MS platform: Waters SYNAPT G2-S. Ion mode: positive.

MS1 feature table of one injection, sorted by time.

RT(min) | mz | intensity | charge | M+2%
2.85 | 418.2442 | 1.6e3 | - | -
2.85 | 321.9988 | 1.5e3 | - | -
2.85 | 190.9651 | 1.3e3 | - | -
2.85 | 263.0742 | 1.3e3 | - | -
2.85 | 197.0250 | 7.3e2 | - | -
2.85 | 193.9733 | 6.6e2 | - | -
2.85 | 149.0236 | 6.1e2 | - | -
2.94 | 532.1743 | 4.4e3 | - | -
2.94 | 524.0567 | 3.2e3 | - | -
2.94 | 194.1174 | 1.2e3 | - | -
2.94 | 438.1951 | 1.2e3 | - | -
2.94 | 235.0126 | 7.8e2 | - | -
3.00 | 468.1318 | 2.5e3 | - | -
3.00 | 508.2544 | 2.3e3 | - | -
3.00 | 508.0061 | 2.0e3 | - | -
3.00 | 371.6017 | 1.9e3 | - | -
3.00 | 145.0496 | 1.9e3 | - | -
3.05 | 365.1041 | 8.1e3 | - | -
3.05 | 370.0510 | 6.2e3 | - | -
3.05 | 152.0707 | 4.5e3 | - | -
3.05 | 203.0523 | 4.2e3 | - | -
3.05 | 550.1595 | 3.1e3 | - | -
3.05 | 385.7152 | 2.0e3 | 2 | -
3.05 | 476.2387 | 1.3e3 | - | -
3.05 | 381.0799 | 1.2e3 | - | -
3.14 | 173.1286 | 6.3e3 | - | -
3.14 | 275.1749 | 3.7e3 | - | -
3.14 | 389.1306 | 3.7e3 | - | -
3.14 | 297.1008 | 3.4e3 | - | -
3.14 | 432.1429 | 2.4e3 | - | -
3.14 | 349.1397 | 1.6e3 | - | -
3.14 | 271.0920 | 1.2e3 | - | -
3.14 | 387.2113 | 1.1e3 | - | -
3.14 | 156.0424 | 6.9e2 | - | -
3.20 | 175.0077 | 7.1e3 | - | -
3.20 | 149.0599 | 6.2e3 | - | -
3.20 | 119.0727 | 4.6e3 | - | -
3.20 | 131.0499 | 4.2e3 | - | -
3.20 | 204.0332 | 2.9e3 | - | -
3.20 | 137.1080 | 2.6e3 | - | -
3.20 | 226.0237 | 1.6e3 | - | -
3.20 | 272.0197 | 1.0e3 | - | -
3.28 | 626.0524 | 7.7e3 | - | -
3.28 | 524.0559 | 6.5e3 | - | -
3.28 | 542.0659 | 6.0e3 | - | -
3.28 | 631.1468 | 5.2e3 | - | -
3.28 | 428.0350 | 5.1e3 | - | -
3.28 | 439.2260 | 5.1e3 | 1 | -
3.28 | 654.0518 | 4.1e3 | - | -
3.28 | 648.0386 | 3.0e3 | - | -
3.28 | 232.0823 | 2.9e3 | - | -
3.28 | 190.0454 | 2.5e3 | - | -
3.28 | 666.1292 | 2.2e3 | - | -
3.28 | 481.9540 | 2.0e3 | - | -
3.28 | 461.2085 | 1.9e3 | - | -
3.28 | 514.2640 | 1.6e3 | - | -
3.28 | 688.1140 | 1.5e3 | - | -
3.28 | 664.1108 | 9.1e2 | - | -
3.34 | 184.0968 | 4.6e3 | - | -
3.34 | 634.2778 | 3.5e3 | 1 | -
3.34 | 310.1751 | 3.4e3 | - | -
3.34 | 510.2700 | 1.3e3 | - | -
3.34 | 385.2540 | 1.2e3 | - | -
3.34 | 427.2305 | 1.0e3 | - | -
3.34 | 339.6853 | 1.0e3 | - | -
3.34 | 495.2556 | 1.0e3 | - | -
3.34 | 416.2426 | 8.9e2 | - | -
3.34 | 288.2016 | 6.3e2 | - | -
3.42 | 612.2964 | 6.0e3 | 1 | -
3.42 | 159.0918 | 5.4e3 | - | -
3.42 | 484.7535 | 2.4e3 | 2 | -
3.42 | 205.0970 | 1.6e3 | - | -
3.42 | 379.7077 | 1.1e3 | - | -
3.42 | 603.2993 | 9.4e2 | - | -
3.48 | 487.2659 | 7.1e3 | - | -
3.48 | 498.2565 | 6.9e3 | - | -
3.48 | 143.0729 | 4.9e3 | - | -
3.48 | 142.0653 | 4.6e3 | - | -
3.48 | 132.0810 | 4.3e3 | - | -
3.48 | 243.0434 | 3.8e3 | - | -
3.48 | 557.2504 | 3.0e3 | 2 | -
3.48 | 130.0653 | 2.7e3 | - | -
3.48 | 339.0543 | 2.5e3 | - | -
3.48 | 160.0761 | 2.4e3 | - | -
3.48 | 306.1886 | 2.4e3 | - | -
3.48 | 452.2477 | 2.3e3 | - | -
3.48 | 115.0546 | 2.2e3 | - | -
3.48 | 380.1917 | 2.1e3 | - | -
3.48 | 495.7462 | 2.0e3 | 2 | -
3.48 | 117.0573 | 2.0e3 | - | -
3.48 | 434.2266 | 2.0e3 | - | -
3.48 | 311.0303 | 1.6e3 | - | -
3.48 | 288.1795 | 1.6e3 | - | -
3.48 | 423.7388 | 1.4e3 | - | -
3.48 | 179.0481 | 1.1e3 | - | -
3.48 | 213.1233 | 9.2e2 | - | -
3.48 | 366.1071 | 8.6e2 | - | -
3.48 | 507.2368 | 8.5e2 | - | -
3.48 | 568.2423 | 5.7e2 | - | -
3.54 | 252.0725 | 8.6e3 | - | -
3.54 | 508.0413 | 3.1e3 | - | -
3.54 | 468.2433 | 3.0e3 | 1 | -
3.54 | 308.0895 | 3.0e3 | - | -
3.54 | 351.6823 | 2.2e3 | - | -
3.54 | 620.1597 | 1.5e3 | - | -
3.54 | 425.2053 | 1.2e3 | - | -
3.54 | 433.0947 | 9.5e2 | - | -
3.54 | 147.1130 | 8.5e2 | - | -
3.54 | 543.7831 | 8.1e2 | - | -
3.54 | 379.2049 | 7.2e2 | - | -
3.54 | 398.2072 | 6.0e2 | - | -
3.62 | 230.0954 | 6.0e3 | - | -
3.62 | 292.1163 | 4.8e3 | - | -
3.62 | 407.1610 | 2.1e3 | - | -
3.62 | 426.1952 | 1.4e3 | - | -
3.62 | 438.7219 | 7.9e2 | - | -
3.62 | 439.2378 | 7.4e2 | - | -
3.69 | 387.2152 | 5.4e3 | - | -
3.69 | 280.1221 | 3.7e3 | - | -
3.69 | 423.2369 | 3.4e3 | - | -
3.69 | 440.7558 | 2.1e3 | - | -
3.69 | 157.0833 | 1.5e3 | - | -
3.69 | 272.1706 | 1.5e3 | - | -
3.69 | 214.0185 | 1.1e3 | - | -
3.69 | 414.2675 | 8.2e2 | - | -
3.77 | 329.1953 | 8.4e3 | - | -
3.77 | 276.1795 | 4.0e3 | - | -
3.77 | 427.7295 | 2.5e3 | - | -
3.77 | 282.1149 | 2.2e3 | - | -
3.77 | 110.0716 | 2.0e3 | - | -
3.77 | 451.7466 | 1.6e3 | - | -
3.77 | 363.1655 | 1.4e3 | - | -
3.77 | 439.7476 | 1.2e3 | 2 | -
3.77 | 123.0793 | 1.0e3 | - | -
3.77 | 444.2292 | 9.8e2 | - | -
3.77 | 383.7349 | 8.0e2 | - | -
3.83 | 840.0655 | 1.3e3 | - | -
3.83 | 602.8083 | 7.0e2 | - | -
3.83 | 201.8869 | 5.8e2 | - | -
3.91 | 265.0852 | 3.6e3 | - | -
3.91 | 427.2507 | 2.5e3 | - | -
3.91 | 579.2797 | 2.0e3 | - | -
3.91 | 455.7607 | 1.5e3 | - | -
3.91 | 421.2175 | 1.4e3 | - | -
3.91 | 530.7716 | 1.3e3 | - | -
3.91 | 575.2805 | 8.7e2 | - | -
3.91 | 586.2683 | 7.1e2 | - | -
3.97 | 414.2114 | 3.4e3 | - | -
3.97 | 253.0690 | 1.6e3 | - | -
3.97 | 469.2416 | 1.4e3 | - | -
3.97 | 438.2421 | 1.4e3 | - | -
3.97 | 450.7388 | 1.2e3 | - | -
3.97 | 497.1019 | 9.6e2 | - | -
3.97 | 273.1194 | 8.2e2 | - | -
3.97 | 220.9346 | 6.0e2 | - | -
4.03 | 152.0709 | 6.2e3 | - | -
4.03 | 421.1585 | 5.7e3 | - | -
4.03 | 436.1286 | 5.6e3 | - | -
4.03 | 520.6001 | 3.2e3 | - | -
4.03 | 638.3079 | 1.8e3 | - | -
4.03 | 456.2593 | 1.7e3 | - | -
4.03 | 231.0861 | 1.6e3 | - | -
4.03 | 475.2643 | 1.4e3 | - | -
4.03 | 515.2619 | 1.4e3 | - | -
4.03 | 511.2679 | 1.2e3 | - | -
4.11 | 520.9329 | 5.5e3 | 3 | -
4.11 | 578.9546 | 4.8e3 | 3 | -
4.11 | 590.1175 | 3.8e3 | - | -
4.11 | 251.1373 | 2.7e3 | - | -
4.11 | 517.7378 | 1.8e3 | - | -
4.11 | 429.9636 | 1.5e3 | - | -
4.11 | 412.7068 | 1.3e3 | - | -
4.11 | 407.2288 | 1.2e3 | - | -
4.11 | 489.2307 | 1.2e3 | - | -
4.11 | 597.2569 | 6.0e2 | - | -
4.17 | 230.0957 | 8.1e3 | - | -
4.17 | 302.1952 | 5.5e3 | - | -
4.17 | 382.7271 | 2.1e3 | - | -
4.17 | 173.0800 | 2.1e3 | - | -
4.17 | 434.9648 | 1.7e3 | - | -
4.17 | 211.1434 | 1.4e3 | - | -
4.17 | 385.1769 | 1.3e3 | - | -
4.17 | 435.2207 | 1.1e3 | - | -
4.17 | 490.9128 | 1.1e3 | - | -
4.26 | 229.1542 | 4.7e3 | - | -
4.26 | 461.0809 | 3.2e3 | - | -
4.26 | 420.0398 | 2.5e3 | - | -
4.26 | 412.5567 | 1.9e3 | 2 | -
4.26 | 477.0458 | 1.7e3 | - | -
4.26 | 369.2217 | 1.5e3 | - | -
4.26 | 149.9066 | 8.4e2 | - | -
4.26 | 100.9571 | 7.4e2 | - | -
4.26 | 102.0131 | 7.3e2 | - | -
4.26 | 288.9204 | 6.6e2 | - | -
4.26 | 141.9589 | 6.0e2 | - | -
4.32 | 510.2623 | 1.2e3 | - | -
4.32 | 439.0137 | 1.1e3 | - | -
4.32 | 441.1048 | 1.0e3 | - | -
4.32 | 439.5161 | 1.0e3 | - | -
4.32 | 456.2510 | 9.7e2 | - | -
